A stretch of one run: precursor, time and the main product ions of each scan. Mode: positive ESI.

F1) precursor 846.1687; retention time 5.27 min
802.2233 / 6
791.4654 / 7
774.0225 / 6
767.9154 / 6
767.0135 / 8
697.8962 / 5
655.0049 / 8
645.0184 / 10
644.1448 / 6
644.0197 / 100
622.0659 / 7
557.0230 / 9
531.2349 / 6
456.8889 / 7
444.9320 / 9
355.0682 / 16
335.8556 / 8
225.1524 / 23
224.0867 / 9
174.8775 / 9
169.0295 / 14
147.0494 / 10

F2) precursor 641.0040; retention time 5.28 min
640.9960 / 18
602.0212 / 100
598.2097 / 14
597.6121 / 12
591.6379 / 10
582.0086 / 17
579.7441 / 10
561.9916 / 10
544.1826 / 10
543.2362 / 8
531.8991 / 9
523.2577 / 8
515.1580 / 9
456.1041 / 14
448.7862 / 12
407.1752 / 14
342.9019 / 8
323.1001 / 12
291.0759 / 9
266.1962 / 9
213.1259 / 8
209.1151 / 8

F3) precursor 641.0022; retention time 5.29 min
641.0044 / 49
622.0273 / 29
603.0260 / 32
602.0267 / 100
599.2540 / 31
593.9939 / 16
586.9918 / 22
571.9234 / 16
557.0060 / 17
540.0085 / 33
522.8815 / 19
517.7996 / 15
416.9592 / 22
391.1599 / 16
325.1779 / 19
317.1746 / 21
243.1104 / 20
213.1134 / 17
188.9133 / 20
167.0994 / 16
157.0837 / 24
133.0815 / 19

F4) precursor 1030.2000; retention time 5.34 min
965.2650 / 5
925.1280 / 6
838.9504 / 5
755.1763 / 4
718.2263 / 5
644.0060 / 6
624.3794 / 6
516.6061 / 4
500.9702 / 8
454.4203 / 5
451.0912 / 5
445.1974 / 5
412.9117 / 5
411.1753 / 10
410.3821 / 6
410.1758 / 12
409.2375 / 5
409.1748 / 100
409.1361 / 19
402.9402 / 5
372.1335 / 6
271.0922 / 5

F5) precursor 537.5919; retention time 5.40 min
491.1942 / 56
477.9565 / 56
471.5684 / 59
437.1835 / 97
387.0540 / 60
372.1165 / 55
357.2859 / 86
335.1433 / 58
313.0892 / 58
299.9200 / 59
298.0124 / 72
248.0676 / 61
245.0433 / 64
236.0870 / 81
233.0433 / 58
232.1801 / 69
183.0869 / 100
124.0883 / 64
119.0872 / 57
110.9743 / 87
108.9947 / 57
98.9788 / 82

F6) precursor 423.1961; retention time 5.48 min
423.1983 / 100
421.1657 / 7
421.0635 / 8
323.2125 / 8
314.2211 / 11
304.2957 / 9
301.1523 / 6
296.1914 / 10
295.1912 / 4
289.0995 / 9
257.0827 / 12
234.8731 / 8
222.1185 / 13
205.0573 / 14
200.8696 / 10
194.9218 / 13
159.0050 / 8
152.0130 / 14
135.0787 / 16
101.1130 / 16

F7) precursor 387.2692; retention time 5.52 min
387.2719 / 100
385.2171 / 5
353.2690 / 6
344.2118 / 7
341.0977 / 7
322.8342 / 5
305.0987 / 6
299.0945 / 8
277.0654 / 8
266.1594 / 6
265.1559 / 12
245.0682 / 5
236.2319 / 9
232.9198 / 7
231.9911 / 4
225.1151 / 5
219.1727 / 8
210.1085 / 9
175.0020 / 5
135.0224 / 7

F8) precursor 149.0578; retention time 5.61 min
149.0584 / 21
106.0232 / 12
106.0096 / 6
105.0567 / 5
105.0322 / 100

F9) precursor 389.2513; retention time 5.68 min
389.2477 / 100
371.2050 / 12
354.6962 / 13
347.1597 / 11
321.1366 / 9
312.1857 / 8
287.1864 / 10
265.0276 / 10
231.1357 / 11
229.1595 / 9
225.1185 / 12
215.1231 / 9
182.1059 / 16
175.1101 / 8
169.0160 / 14

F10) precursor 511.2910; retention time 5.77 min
511.2871 / 100
509.2641 / 5
411.1942 / 3
410.0192 / 8
391.0402 / 4
371.1573 / 4
361.0548 / 6
360.1084 / 4
359.1179 / 2
351.2047 / 4
344.2014 / 5
337.2111 / 5
325.9312 / 8
316.1439 / 4
308.9952 / 3
289.0228 / 6
270.1235 / 2
265.1402 / 4
242.0137 / 6
237.0917 / 4
228.0852 / 7
189.0471 / 6

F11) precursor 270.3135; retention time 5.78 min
270.3124 / 100
268.2706 / 3
236.0791 / 3
230.1470 / 5
214.0879 / 9
211.9499 / 5
192.9117 / 3
190.0849 / 3
168.0941 / 4
165.1233 / 7
158.1869 / 21
158.1618 / 3
157.0642 / 3
121.0988 / 6
95.0725 / 4

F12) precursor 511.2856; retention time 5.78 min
511.2833 / 100
509.2934 / 7
495.2488 / 10
449.1139 / 10
435.9536 / 7
433.2704 / 7
417.0844 / 13
417.0014 / 6
407.1181 / 12
348.9869 / 5
319.0510 / 8
318.9192 / 10
294.9940 / 9
256.9218 / 11
227.0685 / 15
210.8478 / 16
125.9954 / 9
123.1116 / 13
120.0735 / 12

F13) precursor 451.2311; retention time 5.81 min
451.2355 / 33
408.1523 / 16
392.1167 / 16
366.1891 / 14
354.2910 / 10
354.2448 / 10
353.2481 / 100
353.1982 / 11
333.9464 / 9
307.1600 / 14
305.1888 / 14
298.1880 / 13
297.1776 / 21
292.9678 / 11
284.1183 / 9
280.0887 / 9
220.8661 / 10
204.0728 / 14
203.1436 / 11
192.8698 / 10
179.0351 / 14
177.0132 / 13

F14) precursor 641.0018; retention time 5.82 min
603.0986 / 25
603.0341 / 65
602.0189 / 100
536.3916 / 24
523.2358 / 33
519.0839 / 21
492.0416 / 24
430.1828 / 33
407.0984 / 22
392.0833 / 29
390.0621 / 21
387.1801 / 26
385.1794 / 23
373.9884 / 24
350.8768 / 21
340.6871 / 29
337.0996 / 24
333.1966 / 20
323.1418 / 21
274.9910 / 33
265.0110 / 35
147.1170 / 25

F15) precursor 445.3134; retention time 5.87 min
445.3150 / 100
443.2606 / 6
437.1964 / 3
385.1751 / 5
383.0919 / 4
363.1888 / 6
362.1901 / 29
362.1463 / 3
353.1375 / 4
343.2391 / 6
323.2226 / 5
318.7874 / 7
308.8450 / 3
271.1567 / 6
227.1027 / 6
218.1589 / 3
202.1035 / 4
202.0328 / 5
171.0583 / 5
163.1273 / 9
149.0177 / 7
135.1122 / 6

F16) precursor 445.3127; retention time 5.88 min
445.3141 / 100
419.1825 / 4
390.1228 / 4
374.1653 / 5
363.1935 / 18
362.2056 / 12
355.0218 / 4
347.0898 / 4
345.1256 / 3
341.2521 / 5
331.2135 / 6
326.7793 / 4
298.1266 / 3
297.0491 / 4
248.1242 / 4
246.0841 / 4
204.8864 / 6
199.1066 / 4
187.0352 / 5
175.0106 / 5
152.9039 / 4
131.0321 / 6

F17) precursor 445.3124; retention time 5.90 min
445.3076 / 100
383.1375 / 11
371.2125 / 6
369.2650 / 17
363.1880 / 6
363.1623 / 9
362.1860 / 27
332.2884 / 9
308.2448 / 8
307.1221 / 9
296.9676 / 10
280.1415 / 8
246.0933 / 9
232.0420 / 9
231.0857 / 8
189.1229 / 7
187.1025 / 7
175.0819 / 7
159.1189 / 8
156.0290 / 9
142.9077 / 12
129.0287 / 9

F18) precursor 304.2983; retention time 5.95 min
289.0475 / 4
254.2931 / 5
228.9564 / 4
213.2668 / 9
213.2380 / 9
213.2165 / 7
212.7764 / 2
212.2349 / 100
184.1227 / 7
164.1065 / 4
159.0549 / 5
107.0849 / 7

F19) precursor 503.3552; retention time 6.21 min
503.3556 / 100
410.2139 / 6
405.8591 / 8
386.0886 / 9
369.1392 / 5
349.0400 / 8
339.9913 / 8
323.0826 / 8
319.0648 / 8
303.2645 / 7
284.9628 / 8
284.1538 / 7
252.1046 / 8
240.0998 / 5
222.9824 / 6
209.1158 / 11
199.0987 / 13
140.9121 / 8

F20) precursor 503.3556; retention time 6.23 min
503.3536 / 100
443.1961 / 7
417.2720 / 7
415.1996 / 13
404.0858 / 8
399.0940 / 5
387.0593 / 12
350.8450 / 12
315.0245 / 8
314.1547 / 7
304.0063 / 8
295.1325 / 9
276.1088 / 14
273.1317 / 12
231.1224 / 10
216.8597 / 12
205.0993 / 6
162.9855 / 9
147.1125 / 14
105.0672 / 8

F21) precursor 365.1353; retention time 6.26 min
365.1304 / 100
341.2350 / 9
327.0287 / 6
323.2316 / 3
303.1330 / 3
289.3247 / 2
270.9399 / 3
261.0870 / 4
259.8828 / 7
259.0616 / 5
257.2284 / 6
241.1055 / 5
219.1142 / 7
188.9238 / 4
170.8438 / 5
159.0791 / 4
131.0368 / 9
105.0383 / 8

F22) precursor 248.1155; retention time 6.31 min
245.0998 / 13
227.0711 / 13
221.0343 / 18
221.0131 / 15
217.1004 / 10
204.0189 / 14
203.0211 / 57
193.9977 / 9
185.1272 / 19
185.0133 / 65
183.1029 / 10
177.0555 / 12
173.0443 / 12
166.9979 / 100
143.0478 / 15
141.0174 / 10
129.0577 / 11
123.0163 / 14
111.0457 / 17

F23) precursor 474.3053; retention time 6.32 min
457.2773 / 16
440.2668 / 5
357.1887 / 6
339.1754 / 9
329.2313 / 5
321.1631 / 4
311.2172 / 5
247.1499 / 6
230.1460 / 15
229.1419 / 31
221.0786 / 5
212.1326 / 10
211.1310 / 100
193.1191 / 4
147.0614 / 10
141.0851 / 6
130.0566 / 6
129.0526 / 62
127.0747 / 6
111.0414 / 54
101.0951 / 4
101.0558 / 14

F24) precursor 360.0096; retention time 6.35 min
357.2317 / 29
340.2781 / 46
321.1386 / 31
302.0954 / 32
283.2651 / 36
279.1308 / 43
278.8042 / 30
274.8646 / 37
255.1212 / 49
246.1212 / 42
246.0760 / 43
244.1191 / 42
241.0682 / 53
232.1118 / 44
217.0906 / 55
204.9295 / 35
198.9543 / 27
175.1113 / 37
164.0785 / 30
163.0683 / 69
117.0699 / 41
105.0330 / 100

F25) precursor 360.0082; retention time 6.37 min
358.2417 / 15
344.1067 / 31
343.1358 / 26
321.2114 / 30
313.2040 / 18
297.2181 / 29
296.2801 / 24
250.9398 / 50
244.1113 / 62
178.9799 / 30
163.1217 / 39
163.0732 / 100
105.0326 / 94

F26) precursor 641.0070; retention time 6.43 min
604.0361 / 50
602.0351 / 77
580.3300 / 75
569.3831 / 51
534.0170 / 58
457.9705 / 56
455.6639 / 80
441.0141 / 53
365.1396 / 68
365.1029 / 50
355.1302 / 52
345.1741 / 62
317.1116 / 52
291.1821 / 90
231.1392 / 83
227.2011 / 50
225.0627 / 100
203.1799 / 56
203.0658 / 80
202.0748 / 75
153.0882 / 91
113.0970 / 99

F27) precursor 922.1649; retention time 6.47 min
797.0586 / 4
792.8783 / 5
787.3524 / 5
751.8932 / 5
698.9721 / 4
669.3618 / 5
589.5311 / 6
552.2173 / 6
380.2333 / 7
349.0058 / 5
321.2025 / 6
313.1282 / 6
311.1815 / 6
304.0078 / 4
302.1449 / 16
301.1393 / 100
301.0875 / 5
301.0276 / 9
290.2573 / 7
279.0547 / 4
198.1306 / 6
183.0321 / 6

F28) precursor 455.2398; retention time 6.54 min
455.2382 / 100
416.1617 / 8
407.3096 / 9
406.1643 / 12
391.3294 / 10
382.1079 / 9
377.1531 / 14
374.2567 / 17
331.2208 / 10
279.1986 / 9
274.0828 / 11
256.9486 / 12
237.0333 / 8
228.0875 / 17
218.9084 / 7
195.0947 / 12
188.9166 / 9
170.0955 / 14
167.0831 / 12
146.1071 / 10
136.9160 / 13
120.0848 / 10

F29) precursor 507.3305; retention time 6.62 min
507.3290 / 100
504.3667 / 2
504.2736 / 3
448.1671 / 2
434.4568 / 3
415.1782 / 2
396.9801 / 2
389.2185 / 3
375.3094 / 2
349.1243 / 4
332.2169 / 2
313.7970 / 3
259.1116 / 3
250.1283 / 3
243.1140 / 10
219.1484 / 2
213.0558 / 3
206.0431 / 2
197.0954 / 4
169.1166 / 3
138.1331 / 4
117.0657 / 2

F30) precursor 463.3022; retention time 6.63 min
463.3013 / 100
407.2417 / 7
393.1821 / 11
391.1985 / 5
387.3097 / 5
380.1821 / 5
379.1868 / 5
357.1725 / 4
347.2101 / 4
339.1600 / 6
337.1575 / 8
320.2069 / 4
268.1203 / 4
251.1028 / 4
211.0918 / 6
208.0535 / 5
200.0970 / 5
199.0953 / 5
186.0826 / 4
140.0674 / 5
125.1308 / 4
109.0671 / 6

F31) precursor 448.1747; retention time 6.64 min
448.1769 / 100
446.2386 / 7
405.1897 / 23
404.8386 / 8
404.1841 / 36
400.2832 / 7
392.2157 / 7
367.7851 / 8
266.1950 / 7
265.2152 / 10
265.1915 / 11
249.1595 / 8
236.1252 / 8
222.1568 / 7
199.1438 / 10
186.1343 / 9
185.1376 / 16
174.1356 / 9
173.1343 / 37
170.0607 / 7
159.1128 / 7
131.0870 / 7

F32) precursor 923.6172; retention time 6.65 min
922.0200 / 3
357.1696 / 2
342.2088 / 20
341.2072 / 76
325.2057 / 3
324.1997 / 19
323.1964 / 100

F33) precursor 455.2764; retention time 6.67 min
455.2764 / 100
437.1022 / 3
429.3035 / 5
413.1176 / 4
411.1903 / 3
394.1924 / 5
393.2021 / 14
387.2701 / 6
376.1791 / 4
357.1787 / 4
353.1451 / 4
345.1552 / 5
342.8490 / 4
339.1721 / 3
339.1488 / 3
324.1786 / 4
297.1877 / 4
276.0308 / 5
201.1292 / 10
155.0142 / 5
131.0051 / 5
98.0945 / 3

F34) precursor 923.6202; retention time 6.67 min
921.9988 / 37
921.5459 / 11
771.2001 / 10
745.1731 / 12
555.0504 / 16
539.3751 / 11
506.2998 / 12
491.1315 / 11
487.2100 / 12
471.6680 / 12
426.1318 / 11
348.9991 / 11
343.2148 / 16
342.2077 / 19
341.2030 / 45
325.1958 / 13
324.1973 / 25
323.1955 / 100
299.2594 / 15
267.1342 / 12
224.1050 / 17
153.0517 / 13

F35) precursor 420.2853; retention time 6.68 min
420.2857 / 100
418.2997 / 8
403.3067 / 5
394.1931 / 8
393.1964 / 25
376.1855 / 7
375.1990 / 6
375.1716 / 5
358.1727 / 4
357.1671 / 16
325.2591 / 7
314.2391 / 5
299.1357 / 7
281.1209 / 4
219.1944 / 4
219.1170 / 6
212.0484 / 9
201.1151 / 5
201.0205 / 5
199.0931 / 7
171.0647 / 7
149.1317 / 9

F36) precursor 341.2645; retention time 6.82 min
341.2661 / 40
325.2191 / 23
282.2662 / 5
270.1599 / 5
265.1599 / 7
259.1890 / 6
258.1847 / 10
233.1038 / 4
223.0971 / 5
222.1344 / 5
205.1261 / 6
192.1430 / 21
191.2407 / 5
191.1398 / 100
178.8437 / 7
175.1108 / 7
152.1434 / 7
151.0210 / 6
134.0362 / 3
125.0978 / 6
123.1156 / 7
119.0793 / 4

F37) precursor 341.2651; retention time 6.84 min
341.2634 / 54
339.3412 / 6
325.2137 / 24
309.1891 / 9
301.0674 / 8
258.1744 / 8
245.0418 / 6
227.0901 / 7
216.0181 / 8
207.0210 / 8
193.0897 / 7
192.1456 / 11
191.2010 / 7
191.1742 / 16
191.1417 / 100
181.0997 / 8
179.0849 / 7
165.1555 / 9
159.0797 / 9
147.0786 / 8
131.0813 / 8
110.9740 / 15

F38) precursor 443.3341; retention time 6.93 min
443.3320 / 100
441.4081 / 4
407.1770 / 8
347.2120 / 8
332.1716 / 8
317.2008 / 9
307.0810 / 7
273.2230 / 4
266.2196 / 4
239.9601 / 7
228.1591 / 5
226.9918 / 6
226.1413 / 12
208.1656 / 8
199.1453 / 7
191.1304 / 7
166.9873 / 5
153.0009 / 8
142.0249 / 8
135.0817 / 10

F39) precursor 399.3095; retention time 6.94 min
399.3051 / 100
379.3276 / 9
373.9705 / 12
357.1537 / 10
336.1026 / 8
322.0768 / 9
318.1426 / 9
306.1894 / 10
301.1604 / 9
275.2275 / 8
272.9290 / 9
254.9916 / 9
243.9340 / 9
239.1787 / 8
235.1152 / 9
181.0876 / 11
159.1126 / 8
133.0985 / 11
131.9624 / 10
131.0830 / 9
129.0658 / 8
100.1147 / 9

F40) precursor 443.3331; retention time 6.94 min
443.3374 / 100
441.3840 / 10
440.4355 / 7
417.2085 / 5
377.0648 / 6
376.7681 / 5
365.2166 / 6
356.2256 / 4
341.1725 / 8
340.3068 / 6
331.1263 / 11
309.1478 / 9
298.7708 / 3
233.0538 / 6
179.1046 / 9
148.0232 / 7

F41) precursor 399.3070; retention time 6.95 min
399.3079 / 100
397.3406 / 8
393.9677 / 10
375.1635 / 6
355.2102 / 6
328.0001 / 8
311.9594 / 12
297.1302 / 12
294.1524 / 8
270.9441 / 9
267.9396 / 6
267.0768 / 6
247.1294 / 7
218.1008 / 6
203.9972 / 8
200.1512 / 9
173.1282 / 8
167.0847 / 9
134.9684 / 7
133.9744 / 8
133.9464 / 9
117.9584 / 9

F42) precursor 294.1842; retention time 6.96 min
294.1843 / 100
280.1873 / 5
279.1556 / 22
278.1522 / 9
249.1237 / 5
248.1227 / 4
245.0494 / 4
237.1143 / 5
236.1409 / 4
236.0981 / 6
221.1096 / 5
212.1969 / 4
205.0963 / 4
196.0872 / 4
192.0928 / 5
186.0896 / 4
185.0912 / 7
178.0778 / 6
163.1484 / 4
152.1087 / 5
147.0815 / 4
105.0668 / 16

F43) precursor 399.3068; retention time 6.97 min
399.3060 / 100
397.1035 / 9
376.1612 / 8
360.1808 / 7
341.1901 / 9
315.1687 / 6
308.9822 / 8
296.9211 / 8
281.1800 / 7
275.1055 / 6
271.2020 / 10
230.8865 / 7
191.1390 / 7
151.9277 / 10
133.1002 / 7
132.0414 / 9
131.9702 / 8
126.9760 / 8
117.9553 / 6
109.0982 / 7
107.0784 / 7
101.9914 / 7

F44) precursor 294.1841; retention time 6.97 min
294.1852 / 100
279.1628 / 7
278.1547 / 7
275.0797 / 7
236.1401 / 11
220.1289 / 9
216.0061 / 9
172.1158 / 8
166.9172 / 12
119.0759 / 11
105.0724 / 18

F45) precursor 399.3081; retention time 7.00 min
399.3048 / 100
397.2352 / 8
375.1644 / 7
374.1770 / 8
359.2253 / 7
354.9948 / 8
332.2209 / 6
328.9868 / 7
285.9669 / 9
284.1797 / 7
283.1175 / 9
265.1573 / 8
221.0330 / 8
217.1854 / 8
193.0207 / 6
167.9929 / 9
162.1230 / 8
133.9726 / 8
125.9894 / 8
116.9728 / 11
115.9543 / 6
111.1129 / 9

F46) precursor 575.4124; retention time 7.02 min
575.4158 / 100
573.1854 / 8
550.3282 / 7
547.3043 / 8
518.3210 / 5
518.0582 / 9
516.5519 / 7
516.3214 / 7
493.1265 / 6
461.2081 / 4
447.1602 / 5
429.9597 / 6
373.1805 / 9
359.1949 / 8
355.6687 / 12
341.1740 / 6
332.1853 / 5
308.1431 / 5
299.9640 / 4
258.0259 / 5

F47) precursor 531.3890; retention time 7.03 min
531.3843 / 100
431.3700 / 6
419.2286 / 8
377.2298 / 8
370.6546 / 6
361.1420 / 10
353.0715 / 7
347.1221 / 7
341.2445 / 12
315.1748 / 8
294.1663 / 8
290.0208 / 9
282.0158 / 6
281.1131 / 12
261.0970 / 9
257.2239 / 8
235.0533 / 9
219.1218 / 18
207.1206 / 9
144.0933 / 11
131.0820 / 6
130.9606 / 12

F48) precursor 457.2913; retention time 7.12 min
457.2874 / 100
395.2155 / 10
385.0200 / 4
377.1527 / 6
371.1470 / 6
367.7925 / 6
365.1927 / 5
311.1472 / 9
309.1590 / 6
305.0614 / 6
292.2325 / 10
267.1632 / 4
258.2267 / 6
257.2298 / 6
211.0777 / 8
203.1745 / 5
193.0345 / 9
185.1302 / 5
175.0233 / 7
137.0581 / 6
129.0808 / 9
105.0688 / 8

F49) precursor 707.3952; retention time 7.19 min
707.3887 / 100
705.4479 / 15
646.0059 / 10
645.3968 / 9
623.0370 / 17
579.3257 / 10
502.8534 / 11
465.2134 / 11
457.2889 / 11
446.2038 / 9
421.2562 / 9
371.3055 / 11
368.8051 / 12
365.2796 / 13
348.0829 / 14
344.9205 / 14
333.9403 / 11
327.0786 / 10
311.2513 / 12
242.1595 / 12
225.1402 / 9
174.0858 / 18

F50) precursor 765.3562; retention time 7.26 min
763.4076 / 2
762.3515 / 3
756.6071 / 5
726.4020 / 2
724.3617 / 3
711.4831 / 2
710.4037 / 5
709.4053 / 11
708.4036 / 32
707.4019 / 100
688.4465 / 3
677.9617 / 4
564.4494 / 2
550.3502 / 3
539.2603 / 3
536.4343 / 3
365.1322 / 3
327.2201 / 3
273.1457 / 2
163.0751 / 3
157.0837 / 3
107.0858 / 3

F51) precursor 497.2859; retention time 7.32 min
497.2813 / 100
495.2885 / 22
441.1276 / 8
407.8245 / 11
366.3344 / 13
344.1535 / 12
323.1382 / 17
313.1978 / 10
288.8834 / 13
283.2632 / 8
257.1467 / 9
247.1116 / 13
246.1171 / 12
241.0988 / 7
231.1155 / 7
215.1437 / 9
201.0755 / 12
185.0771 / 10
168.0699 / 12
167.1008 / 8
167.0610 / 12
165.0705 / 10

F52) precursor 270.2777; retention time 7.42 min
270.2753 / 100
200.1081 / 7
199.1521 / 9
173.1223 / 8
158.1529 / 11
157.1010 / 8
135.0761 / 7
105.0742 / 13
102.0921 / 16

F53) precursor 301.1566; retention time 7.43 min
301.1605 / 23
224.1166 / 21
223.1110 / 100
208.0881 / 20
205.1011 / 5
202.0765 / 4
195.0749 / 10
194.0692 / 6
181.0628 / 10
180.0937 / 9
178.0750 / 5
167.0854 / 6
166.0768 / 5
165.0675 / 10
146.0658 / 9
145.0628 / 44
129.0721 / 4
118.0695 / 6
117.0667 / 17
115.0523 / 4
105.0694 / 56
103.0523 / 14

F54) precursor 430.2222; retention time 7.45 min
430.2256 / 100
428.2495 / 29
428.2201 / 41
397.2425 / 32
361.1946 / 48
352.1941 / 25
303.2341 / 24
302.1441 / 15
301.0752 / 56
252.1446 / 34
250.1289 / 19
242.1313 / 41
209.1099 / 30
181.0622 / 34
179.1163 / 40
175.1045 / 24
165.0779 / 42
115.0561 / 62

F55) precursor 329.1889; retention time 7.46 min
252.1442 / 29
251.1381 / 100
251.0939 / 4
233.1056 / 5
228.0906 / 7
220.8921 / 9
210.1216 / 8
203.0918 / 8
179.0790 / 7
178.9466 / 5
174.1008 / 6
173.0923 / 10
165.0628 / 4
164.8674 / 8
155.0885 / 6
155.0670 / 11
147.0637 / 7
141.0675 / 9
137.0413 / 9
111.1278 / 7
107.0730 / 6
105.0666 / 78

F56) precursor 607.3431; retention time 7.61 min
607.3434 / 100
522.2066 / 6
492.2644 / 5
476.1046 / 5
466.3519 / 5
459.2960 / 7
435.2065 / 9
418.2990 / 5
371.2533 / 6
369.1288 / 6
354.2206 / 6
318.1625 / 8
285.1123 / 6
262.1048 / 6
230.1729 / 7
229.1883 / 7
225.0862 / 5
211.1631 / 6
192.1849 / 6
175.1321 / 6
127.1455 / 11
117.0671 / 12

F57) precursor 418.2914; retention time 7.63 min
418.2896 / 100
401.2278 / 10
365.0800 / 10
363.2406 / 12
360.2508 / 19
337.1857 / 10
317.1558 / 9
307.1641 / 13
306.1668 / 66
297.2288 / 10
286.0358 / 13
274.0598 / 11
253.1505 / 13
251.1453 / 12
232.0952 / 16
206.1161 / 14
173.1343 / 17
159.0849 / 27
154.9312 / 20
133.1003 / 15
109.1011 / 20
103.0466 / 18

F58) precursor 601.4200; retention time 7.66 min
599.3860 / 57
575.4066 / 58
563.3757 / 68
521.3901 / 53
505.3432 / 94
491.2760 / 60
448.3009 / 49
447.2899 / 71
445.2829 / 48
389.2552 / 93
389.2003 / 46
333.1430 / 100
313.2013 / 67
291.2192 / 73
251.1328 / 48
239.0946 / 55
197.1503 / 49
186.1292 / 65
185.0894 / 50
159.0758 / 48
157.0996 / 60
108.0954 / 57

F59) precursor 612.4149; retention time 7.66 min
612.4119 / 100
609.4957 / 7
609.3880 / 7
593.3055 / 6
528.3529 / 6
447.3035 / 10
430.2328 / 6
389.2413 / 7
357.1454 / 7
335.2554 / 9
311.1157 / 6
300.1321 / 6
292.0326 / 10
284.2604 / 15
283.2581 / 16
247.1109 / 7
209.1171 / 6
198.1963 / 9
185.1363 / 8
179.1067 / 7
142.8980 / 6
117.0876 / 6

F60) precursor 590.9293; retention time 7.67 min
589.4130 / 36
588.6929 / 34
587.3973 / 52
530.3421 / 100
478.2309 / 40
476.2215 / 35
358.1983 / 55
306.8869 / 34
306.1282 / 35
293.1798 / 38
262.1384 / 39
242.1553 / 36
219.1488 / 42
216.1351 / 59
210.1080 / 36
188.1406 / 34
181.0904 / 34
177.1158 / 34
175.1275 / 44
157.1241 / 39
117.0690 / 36
108.0800 / 42

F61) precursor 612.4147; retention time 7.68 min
612.4134 / 100
610.3641 / 5
610.2973 / 6
595.3381 / 5
558.0237 / 6
505.3286 / 10
482.2649 / 8
446.2785 / 8
425.2359 / 5
390.2379 / 5
385.2388 / 6
364.3179 / 5
362.1874 / 6
283.2596 / 10
266.8392 / 6
233.1732 / 6
213.0882 / 7
205.1026 / 7
139.0735 / 7
139.0299 / 7
116.0523 / 9
105.0681 / 7

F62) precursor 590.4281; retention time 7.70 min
588.4108 / 55
588.3502 / 15
587.4158 / 100
587.0231 / 12
547.2560 / 14
528.3250 / 16
480.2230 / 12
460.2523 / 15
405.3264 / 11
359.2239 / 12
346.2489 / 10
289.1994 / 11
282.1282 / 11
244.1243 / 13
233.1293 / 11
231.1171 / 11
218.1149 / 11
205.0732 / 11
157.1240 / 19
117.0883 / 37
101.0961 / 16
98.0949 / 12

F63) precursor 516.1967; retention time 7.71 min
516.1951 / 100
513.3184 / 4
513.2623 / 4
426.1798 / 5
416.2769 / 7
402.2493 / 9
366.1919 / 26
365.1829 / 69
275.2560 / 5
258.2400 / 8
257.2988 / 4
257.2459 / 6
251.0374 / 4
232.1243 / 4
224.9494 / 5
211.0605 / 4
208.0832 / 5
199.1082 / 4
193.0850 / 4
173.1193 / 4
153.1238 / 4
109.1035 / 6

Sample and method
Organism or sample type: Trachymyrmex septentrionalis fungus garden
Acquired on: maXis
Material: fungus garden
Latitude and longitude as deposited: 34.58 N, 78.45 W
Method: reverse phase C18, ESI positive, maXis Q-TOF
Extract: dichloromethane-methanol 2:1
Project: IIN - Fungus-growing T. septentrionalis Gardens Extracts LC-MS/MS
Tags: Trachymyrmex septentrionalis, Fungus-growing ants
